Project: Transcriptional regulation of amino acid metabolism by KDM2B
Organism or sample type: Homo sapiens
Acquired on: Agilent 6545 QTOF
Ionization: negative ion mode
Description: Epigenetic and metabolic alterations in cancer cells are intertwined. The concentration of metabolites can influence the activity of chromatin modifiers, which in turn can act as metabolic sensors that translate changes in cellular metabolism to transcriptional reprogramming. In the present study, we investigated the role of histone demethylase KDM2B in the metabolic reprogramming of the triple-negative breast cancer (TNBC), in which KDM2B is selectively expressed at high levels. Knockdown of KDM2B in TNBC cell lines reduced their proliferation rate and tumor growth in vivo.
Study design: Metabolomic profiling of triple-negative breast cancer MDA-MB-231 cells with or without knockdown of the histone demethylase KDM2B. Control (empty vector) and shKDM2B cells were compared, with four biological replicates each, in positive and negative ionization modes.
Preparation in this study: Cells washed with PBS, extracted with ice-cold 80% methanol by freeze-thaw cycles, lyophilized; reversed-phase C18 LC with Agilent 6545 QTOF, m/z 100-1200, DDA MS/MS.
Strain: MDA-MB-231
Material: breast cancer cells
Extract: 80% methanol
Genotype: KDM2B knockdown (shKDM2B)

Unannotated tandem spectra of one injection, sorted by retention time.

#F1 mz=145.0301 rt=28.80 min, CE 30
Peak m/z:
145.0299 101.0036 87.0244 71.1988 60.6371 119.5069 102.2317 51.8101 136.4606
Int.:
100 28 25 12 7 7 7 6 6

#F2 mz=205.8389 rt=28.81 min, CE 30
Peak m/z:
157.8619 125.8718 161.8491 160.8402 130.9426 101.0036 176.9703 159.0083 72.9916 71.0907
Int.:
100 81 47 36 11 9 8 8 8 7

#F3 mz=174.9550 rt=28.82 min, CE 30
Peak m/z:
146.9594 130.9427 101.0037 146.0259 100.0070 145.0287 72.9917 75.0074 118.9647 103.9190
Int.:
100 62 47 27 20 17 16 10 7 5

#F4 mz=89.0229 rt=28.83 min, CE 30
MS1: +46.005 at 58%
Peak m/z:
89.0232 60.9915 72.9916 87.4332 56.3270 58.8575 77.4921
Int.:
100 10 10 9 8 8 8

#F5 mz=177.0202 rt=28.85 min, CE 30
Peak m/z:
101.0036 146.0258 175.0038 133.0307 100.0076 177.0211 141.8672 131.0137 118.8983 174.0090
Int.:
100 37 19 14 14 10 9 6 5 3

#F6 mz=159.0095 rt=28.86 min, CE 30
Peak m/z:
159.0102 101.0036 100.0078 130.9824 115.0202 141.8672 116.0022 129.8691 102.9868 67.9846
Int.:
100 20 6 4 2 1 1 1 1 1

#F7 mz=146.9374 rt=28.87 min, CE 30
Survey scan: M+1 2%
Peak m/z:
102.9471 71.1532 87.9238 70.3041 57.6398 62.2243
Int.:
100 47 43 19 15 14

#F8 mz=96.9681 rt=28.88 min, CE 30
Peak m/z:
78.9574 79.9556
Int.:
100 12

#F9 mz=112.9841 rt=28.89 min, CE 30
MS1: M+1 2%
Peak m/z:
68.9942 112.9848 71.8858
Int.:
100 5 4

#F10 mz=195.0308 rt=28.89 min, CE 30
Peak m/z:
160.8403 92.9275 89.0035 130.9911 118.8983 165.8918 116.9981 61.0087 193.0153 148.9185
Int.:
100 18 10 9 7 5 5 3 3 3

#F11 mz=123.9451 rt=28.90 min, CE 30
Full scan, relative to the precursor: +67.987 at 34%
Peak m/z:
55.9551 56.0617 93.2974 54.3030 99.2635
Int.:
100 91 90 89 82

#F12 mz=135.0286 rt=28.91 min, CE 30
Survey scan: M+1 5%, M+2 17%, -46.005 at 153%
Peak m/z:
135.0280 67.0730
Int.:
100 56

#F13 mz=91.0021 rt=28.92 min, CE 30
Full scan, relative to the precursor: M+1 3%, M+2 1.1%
Peak m/z:
72.5371 70.7524
Int.:
100 71

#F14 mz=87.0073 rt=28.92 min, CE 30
Peak m/z:
87.0074 51.1560 66.3567 72.9668 51.8682 61.5570 79.7620 75.5227
Int.:
100 48 46 44 42 41 41 38

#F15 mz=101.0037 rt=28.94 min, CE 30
Peak m/z:
101.0036 71.2404 60.4084 62.4718 83.2919 71.3432 87.4254 86.7547
Int.:
100 16 12 8 7 7 7 7

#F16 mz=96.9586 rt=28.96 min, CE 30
Peak m/z:
96.9584 78.9574 79.9555 71.5999
Int.:
100 37 5 2

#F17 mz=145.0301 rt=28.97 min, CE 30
Peak m/z:
145.0303 87.0244 101.0036 129.9548 116.0307
Int.:
100 27 22 8 7

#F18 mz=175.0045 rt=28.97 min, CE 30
Peak m/z:
146.9593 130.9427 101.0037 146.0257 100.0077 72.9917 145.0285 103.9191 75.0074 118.9647
Int.:
100 64 43 35 25 17 17 11 7 6

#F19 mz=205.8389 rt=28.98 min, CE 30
Peak m/z:
157.8621 125.8718 161.8491 160.8400 130.9424 103.9190 101.0036 176.9703 162.9819 202.9270
Int.:
100 71 43 27 12 10 8 7 7 7

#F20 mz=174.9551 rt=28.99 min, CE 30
Peak m/z:
146.9592 130.9426 101.0036 146.0258 100.0078 145.0284 72.9917 103.9190 75.0074 71.0918
Int.:
100 65 43 31 19 17 16 8 8 6

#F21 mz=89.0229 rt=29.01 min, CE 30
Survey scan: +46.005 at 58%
Peak m/z:
89.0232 59.0124 72.9916 60.9915
Int.:
100 10 10 7

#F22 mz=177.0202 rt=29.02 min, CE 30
Peak m/z:
101.0036 146.0258 133.0295 175.0040 100.0076 141.8675 177.0194 131.0139 118.8983 70.9930
Int.:
100 33 15 15 12 9 9 7 5 4

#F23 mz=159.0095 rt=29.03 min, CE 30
Peak m/z:
159.0102 101.0036 100.0079 130.9826 97.0644 87.9237 114.9874 141.8672 125.1582 78.8756
Int.:
100 16 6 5 1 1 1 1 1 1

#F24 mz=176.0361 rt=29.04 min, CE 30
Peak m/z:
101.0035 146.0256 100.0076 133.0307 146.9605 131.0146 176.0361 145.0301 174.0090 132.0338
Int.:
100 59 28 17 13 8 7 6 6 5

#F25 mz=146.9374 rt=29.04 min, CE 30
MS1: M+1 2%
Peak m/z:
102.9473 87.9238 71.1549 55.5316 101.2080 100.4551 56.8881 123.0393 52.3951
Int.:
100 55 49 21 18 18 17 16 16

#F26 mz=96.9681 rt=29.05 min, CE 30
Peak m/z:
78.9574 79.9556
Int.:
100 9

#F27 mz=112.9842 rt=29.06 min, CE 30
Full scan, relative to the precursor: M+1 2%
Peak m/z:
68.9942 112.9848 71.8852
Int.:
100 6 3

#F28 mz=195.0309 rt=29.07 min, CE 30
Peak m/z:
160.8403 92.9275 130.9911 89.0036 165.8918 61.0087 116.9981
Int.:
100 15 9 9 4 4 3

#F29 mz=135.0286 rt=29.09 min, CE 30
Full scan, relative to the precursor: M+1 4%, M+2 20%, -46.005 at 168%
Peak m/z:
135.0280 120.6187 86.4200
Int.:
100 72 69

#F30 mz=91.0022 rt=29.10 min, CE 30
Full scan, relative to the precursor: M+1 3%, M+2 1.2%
Peak m/z:
72.5371 52.5473 55.4763
Int.:
100 61 53

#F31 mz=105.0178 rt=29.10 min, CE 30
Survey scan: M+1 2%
Peak m/z:
105.0178 72.9917 59.0126 75.0074 87.9237
Int.:
100 51 13 11 6

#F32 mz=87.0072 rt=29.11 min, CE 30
Peak m/z:
87.0074 50.7901 51.3655 55.4285 81.7056 67.3212 63.6762
Int.:
100 46 42 40 40 38 38

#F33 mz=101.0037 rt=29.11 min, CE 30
Peak m/z:
101.0036 72.2054 76.6705 70.6848 75.6093 68.1343
Int.:
100 12 10 9 7 7

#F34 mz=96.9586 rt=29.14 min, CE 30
Peak m/z:
96.9584 78.9574 79.9556
Int.:
100 39 4

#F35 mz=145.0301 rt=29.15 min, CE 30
Peak m/z:
145.0299 87.0244 101.0036 60.9035 68.9888 54.9587
Int.:
100 27 26 6 6 6

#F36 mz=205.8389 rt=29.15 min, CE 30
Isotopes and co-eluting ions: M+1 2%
Peak m/z:
157.8623 125.8719 161.8491 160.8405 130.9426 159.0083 101.0036 202.9270 162.9819 176.9703
Int.:
100 79 57 38 11 10 9 9 7 7

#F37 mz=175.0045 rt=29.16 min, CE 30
Peak m/z:
146.9594 130.9427 101.0037 146.0259 100.0069 145.0286 72.9917 75.0073 103.9190 118.9647
Int.:
100 76 50 48 23 23 16 9 8 7

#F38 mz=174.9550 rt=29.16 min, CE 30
Peak m/z:
146.9594 130.9427 101.0036 146.0256 100.0077 145.0289 72.9918 118.9649 103.9189 75.0074
Int.:
100 64 41 32 21 20 19 13 10 8

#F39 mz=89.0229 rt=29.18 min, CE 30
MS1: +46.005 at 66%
Peak m/z:
89.0233 71.4278 63.1403
Int.:
100 16 8

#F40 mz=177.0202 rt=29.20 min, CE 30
Peak m/z:
101.0035 146.0257 133.0294 175.0040 100.0077 177.0192 141.8670 131.0151 118.8983 115.9193
Int.:
100 32 17 17 12 10 9 4 4 3

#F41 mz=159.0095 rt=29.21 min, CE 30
Peak m/z:
159.0102 101.0036 100.0078 130.9824 115.0202 141.8672 97.0644
Int.:
100 18 5 3 2 1 1

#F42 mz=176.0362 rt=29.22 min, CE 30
Peak m/z:
101.0036 146.0258 100.0077 133.0307 146.9590 131.0147 176.0361 174.0090 145.0284 75.0074
Int.:
100 69 29 13 12 8 7 6 6 5

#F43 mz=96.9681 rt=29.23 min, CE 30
Peak m/z:
78.9574 79.9557 71.1527
Int.:
100 13 6

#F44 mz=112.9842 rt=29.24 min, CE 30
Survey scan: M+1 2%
Peak m/z:
68.9943 112.9848
Int.:
100 6

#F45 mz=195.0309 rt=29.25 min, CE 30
Peak m/z:
160.8404 92.9276 89.0035 130.9909 165.8918 118.8983 116.9993 190.9990 148.9185 193.0153
Int.:
100 15 8 5 5 5 4 4 4 3

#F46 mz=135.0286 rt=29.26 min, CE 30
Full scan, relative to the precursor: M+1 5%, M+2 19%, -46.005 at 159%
Peak m/z:
75.0074 72.9674 135.0280 112.8664 64.0796
Int.:
100 63 58 55 50

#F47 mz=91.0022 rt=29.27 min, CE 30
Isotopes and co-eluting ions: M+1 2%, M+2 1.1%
Peak m/z:
72.5371 72.9916
Int.:
100 69

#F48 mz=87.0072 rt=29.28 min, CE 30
Peak m/z:
87.0074 72.9668 52.9006
Int.:
100 35 27

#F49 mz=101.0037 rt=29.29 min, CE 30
Peak m/z:
101.0036 71.2421 77.1182 89.3773 79.8256 68.1305
Int.:
100 15 7 7 7 7

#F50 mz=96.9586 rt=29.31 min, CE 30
Peak m/z:
96.9584 78.9574 79.9556
Int.:
100 36 4

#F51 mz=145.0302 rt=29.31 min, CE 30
Peak m/z:
145.0298 87.0244 101.0036 73.0088
Int.:
100 28 24 6

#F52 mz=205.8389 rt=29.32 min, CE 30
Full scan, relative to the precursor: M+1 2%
Peak m/z:
157.8620 125.8718 161.8492 160.8404 131.0137 101.0036 103.9190 202.9270 85.9283 87.9237
Int.:
100 75 47 33 13 11 9 9 7 6

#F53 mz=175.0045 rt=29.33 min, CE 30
Peak m/z:
146.9593 130.9427 146.0258 101.0036 100.0078 145.0285 72.9917 118.9646 75.0076 103.9191
Int.:
100 67 42 40 26 18 16 9 9 9

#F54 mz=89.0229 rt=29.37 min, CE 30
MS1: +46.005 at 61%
Peak m/z:
89.0232 60.9915 59.0124 72.9644
Int.:
100 12 8 8

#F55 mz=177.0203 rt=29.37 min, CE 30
Peak m/z:
101.0035 146.0256 175.0034 133.0308 100.0076 141.8669 177.0194 131.0151 90.9320 115.9193
Int.:
100 40 18 16 12 10 9 7 5 5

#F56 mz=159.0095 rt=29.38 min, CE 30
Peak m/z:
159.0102 101.0036 100.0078 130.9824 70.9918 141.8656 146.9085 115.0190 54.9281
Int.:
100 18 5 4 2 2 1 1 1

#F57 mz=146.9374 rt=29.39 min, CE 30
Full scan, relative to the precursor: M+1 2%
Peak m/z:
102.9472 87.9238 78.0843 103.9190
Int.:
100 55 20 19

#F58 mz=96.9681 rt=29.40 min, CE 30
Peak m/z:
78.9574 79.9556
Int.:
100 9

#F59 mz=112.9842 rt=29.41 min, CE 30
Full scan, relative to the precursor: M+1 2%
Peak m/z:
68.9942 112.9848
Int.:
100 7

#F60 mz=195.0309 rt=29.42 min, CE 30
Peak m/z:
160.8403 92.9275 130.9911 89.0032 118.8983 193.0153 165.8918 61.0087 148.9167 116.9981
Int.:
100 18 9 8 5 4 4 3 3 3

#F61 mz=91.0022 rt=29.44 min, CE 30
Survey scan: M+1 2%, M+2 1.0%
Peak m/z:
77.0270 72.9916 71.5058 70.2589
Int.:
100 91 87 86

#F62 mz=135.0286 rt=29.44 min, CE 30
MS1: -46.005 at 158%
Peak m/z:
87.0074 135.0280 72.9650 128.0536
Int.:
100 81 75 59

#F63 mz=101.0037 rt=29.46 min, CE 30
Peak m/z:
101.0036 57.0333 70.0315 54.9513
Int.:
100 9 7 6

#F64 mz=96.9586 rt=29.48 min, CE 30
Peak m/z:
96.9584 78.9574 79.9558
Int.:
100 35 5

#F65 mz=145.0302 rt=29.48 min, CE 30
Peak m/z:
145.0300 87.0244 101.0045 58.9201
Int.:
100 20 11 6

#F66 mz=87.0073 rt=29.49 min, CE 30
Peak m/z:
87.0074 50.2492
Int.:
100 24

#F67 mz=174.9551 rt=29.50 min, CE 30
Peak m/z:
146.9593 130.9427 101.0036 146.0259 100.0077 145.0284 72.9918 118.9649 103.9188 75.0075
Int.:
100 82 50 36 23 19 17 12 12 11

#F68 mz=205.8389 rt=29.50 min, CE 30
Peak m/z:
157.8620 125.8718 161.8493 160.8402 130.9425 176.9703 202.9270 101.0036 159.0083 117.0353
Int.:
100 75 47 33 16 9 8 8 7 7

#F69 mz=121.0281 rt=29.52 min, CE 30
Peak m/z:
121.0280 68.8342 106.8116 54.5704 59.9858
Int.:
100 5 5 5 5

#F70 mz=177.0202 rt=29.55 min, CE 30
Peak m/z:
101.0036 146.0258 175.0038 133.0293 100.0079 141.8674 177.0196 131.0151 115.9193 118.8983
Int.:
100 33 19 18 12 10 8 7 4 4

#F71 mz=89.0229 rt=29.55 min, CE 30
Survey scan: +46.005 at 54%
Peak m/z:
89.0232 60.9915 72.9916 59.0124
Int.:
100 12 11 10

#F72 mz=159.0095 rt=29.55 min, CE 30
Peak m/z:
159.0102 101.0036 100.0077 130.9825 71.9784 141.8672 115.0190 102.9878 97.0644 153.8684
Int.:
100 18 5 5 2 2 1 1 1 1

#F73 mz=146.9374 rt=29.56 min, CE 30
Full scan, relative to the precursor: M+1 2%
Peak m/z:
102.9474 87.9238 70.9913 117.3868
Int.:
100 52 31 13

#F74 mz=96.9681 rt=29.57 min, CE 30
Peak m/z:
78.9574 79.9554 71.3495
Int.:
100 12 5

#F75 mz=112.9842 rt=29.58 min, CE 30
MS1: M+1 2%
Peak m/z:
68.9942 112.9848 71.6764
Int.:
100 4 3

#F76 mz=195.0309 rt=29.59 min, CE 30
Peak m/z:
160.8403 92.9274 89.0033 130.9905 193.0153 165.8918 118.8983 75.0074 190.9990 195.0301
Int.:
100 13 10 9 5 5 5 4 4 3

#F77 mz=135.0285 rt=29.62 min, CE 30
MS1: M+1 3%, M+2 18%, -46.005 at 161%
Peak m/z:
135.0280 75.0074 79.9509
Int.:
100 62 52

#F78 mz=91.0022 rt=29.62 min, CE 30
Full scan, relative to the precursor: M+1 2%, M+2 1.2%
Peak m/z:
58.2329 50.1383 63.1379 85.9034 78.8404
Int.:
100 79 77 76 73

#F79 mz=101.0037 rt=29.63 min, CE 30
Peak m/z:
101.0035 57.0333 54.9092
Int.:
100 11 9

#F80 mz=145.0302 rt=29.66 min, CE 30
Peak m/z:
145.0301 87.0244 71.2803 101.0036 51.7596 63.3789
Int.:
100 22 22 21 8 8

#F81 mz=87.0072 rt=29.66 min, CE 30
Peak m/z:
87.0074 51.2780 54.9896 58.5283 73.7595
Int.:
100 35 29 29 29

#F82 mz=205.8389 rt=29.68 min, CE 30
Peak m/z:
157.8620 125.8717 161.8490 160.8404 130.9426 101.0036 159.0083 205.8398 202.9298 72.9916
Int.:
100 76 48 35 10 8 8 8 7 6

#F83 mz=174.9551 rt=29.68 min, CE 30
Peak m/z:
146.9593 130.9426 101.0036 146.0258 100.0078 72.9916 145.0288 118.9648 103.9191 75.0073
Int.:
100 72 44 32 19 18 16 10 10 10

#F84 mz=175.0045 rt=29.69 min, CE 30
Peak m/z:
146.9593 130.9427 101.0036 146.0257 100.0069 145.0287 72.9917 75.0075 103.9190 118.9647
Int.:
100 61 43 36 22 17 15 9 8 6

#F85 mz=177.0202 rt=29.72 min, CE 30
Peak m/z:
101.0036 146.0258 133.0296 175.0042 141.8671 100.0079 177.0201 131.0151 118.8983 90.9320
Int.:
100 34 18 18 11 10 9 6 4 4

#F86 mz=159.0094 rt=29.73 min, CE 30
Peak m/z:
159.0102 101.0036 100.0078 130.9824 141.8672 87.9237 97.0644 72.9916
Int.:
100 17 6 3 2 1 1 1

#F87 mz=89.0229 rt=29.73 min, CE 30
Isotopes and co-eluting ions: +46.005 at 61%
Peak m/z:
89.0232 60.9915 72.9916 59.0124
Int.:
100 16 8 7

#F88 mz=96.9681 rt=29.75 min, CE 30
Peak m/z:
78.9574 79.9557
Int.:
100 11

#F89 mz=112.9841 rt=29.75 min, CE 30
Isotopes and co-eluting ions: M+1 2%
Peak m/z:
68.9943
Int.:
100

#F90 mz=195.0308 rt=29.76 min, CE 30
Peak m/z:
160.8403 92.9275 130.9911 89.0033 165.8918 193.0153 75.0074 116.9993 61.0087
Int.:
100 16 8 7 4 4 4 3 3

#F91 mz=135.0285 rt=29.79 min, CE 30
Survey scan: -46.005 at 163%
Peak m/z:
75.0074 135.0280 107.0349
Int.:
100 97 74

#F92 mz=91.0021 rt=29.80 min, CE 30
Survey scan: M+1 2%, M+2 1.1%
Peak m/z:
72.0938 50.2976 59.3783 77.8655 65.1670
Int.:
100 80 75 72 69

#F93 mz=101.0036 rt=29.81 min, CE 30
Peak m/z:
101.0037 72.2043 53.6273 57.0333 82.6696 56.8731
Int.:
100 15 9 9 8 8

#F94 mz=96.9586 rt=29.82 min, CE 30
Peak m/z:
96.9584 78.9574 79.9557
Int.:
100 38 4

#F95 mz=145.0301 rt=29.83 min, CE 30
Peak m/z:
145.0300 101.0036 87.0244 107.9099 66.9227 95.8674
Int.:
100 20 19 7 6 5

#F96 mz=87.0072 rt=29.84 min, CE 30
Peak m/z:
87.0073 82.3390 77.6029 68.0810 84.5851 53.1592 60.1540 59.3684 61.6473 68.4136
Int.:
100 21 21 21 20 19 19 19 19 18

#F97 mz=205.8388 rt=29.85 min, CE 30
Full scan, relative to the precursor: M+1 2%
Peak m/z:
157.8621 125.8718 161.8490 160.8403 130.9425 176.0361 101.0036 159.0083 176.9703 75.0074
Int.:
100 65 42 29 13 10 7 7 6 6

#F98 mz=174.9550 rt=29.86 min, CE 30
Peak m/z:
146.9593 130.9427 101.0036 146.0258 100.0069 145.0286 72.9918 75.0074 103.9187 118.9647
Int.:
100 75 50 33 27 21 14 12 10 8

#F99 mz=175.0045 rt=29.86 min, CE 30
Peak m/z:
146.9593 130.9427 101.0036 146.0257 100.0077 145.0284 72.9917 75.0076 103.9190 118.9647
Int.:
100 63 49 39 24 18 14 9 9 8

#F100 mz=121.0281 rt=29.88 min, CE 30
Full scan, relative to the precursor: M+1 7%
Peak m/z:
121.0278 72.9680 74.9742 62.1885 52.2652 64.4318 57.4436
Int.:
100 5 4 4 4 4 4

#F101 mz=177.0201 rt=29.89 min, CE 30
Peak m/z:
101.0035 146.0258 133.0294 175.0040 100.0076 141.8672 177.0195 131.0151 118.8983 90.9320
Int.:
100 43 18 18 11 10 10 7 6 4

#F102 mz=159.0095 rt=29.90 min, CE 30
Peak m/z:
159.0102 101.0036 130.9823 100.0076 141.8672 102.9868 71.9767 115.0190 115.9193
Int.:
100 17 5 5 2 2 1 1 1

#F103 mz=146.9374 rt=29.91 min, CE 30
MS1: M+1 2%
Peak m/z:
102.9471 87.9238 65.0494 103.9200
Int.:
100 73 21 20

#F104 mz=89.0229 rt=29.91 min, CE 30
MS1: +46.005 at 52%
Peak m/z:
89.0232 72.9916 60.9920 59.0124
Int.:
100 20 12 10

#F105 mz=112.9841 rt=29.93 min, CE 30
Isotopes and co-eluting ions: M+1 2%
Peak m/z:
68.9943 112.9837
Int.:
100 5

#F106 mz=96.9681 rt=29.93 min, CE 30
Peak m/z:
78.9574 79.9557
Int.:
100 12

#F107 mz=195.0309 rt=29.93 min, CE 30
Peak m/z:
160.8403 92.9275 89.0034 130.9908 165.8918 193.0153 116.9993 118.8995 75.0074
Int.:
100 17 9 8 4 4 4 3 3

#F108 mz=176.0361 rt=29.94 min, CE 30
Peak m/z:
101.0035 146.0257 100.0075 133.0306 146.9609 176.0341 131.0150 145.0300 174.0090 72.9916
Int.:
100 72 27 15 13 12 9 8 6 4

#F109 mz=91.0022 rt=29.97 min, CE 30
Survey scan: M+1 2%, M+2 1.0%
Peak m/z:
54.1587 72.5371 80.4865 86.8644 67.7698
Int.:
100 98 95 92 89

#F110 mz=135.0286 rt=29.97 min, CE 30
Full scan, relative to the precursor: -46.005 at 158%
Peak m/z:
75.0074 135.0280
Int.:
100 70

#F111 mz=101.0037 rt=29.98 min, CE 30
Peak m/z:
101.0036 72.0909 66.9793
Int.:
100 11 8

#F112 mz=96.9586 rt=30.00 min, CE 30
Peak m/z:
96.9584 78.9574 79.9563
Int.:
100 36 3
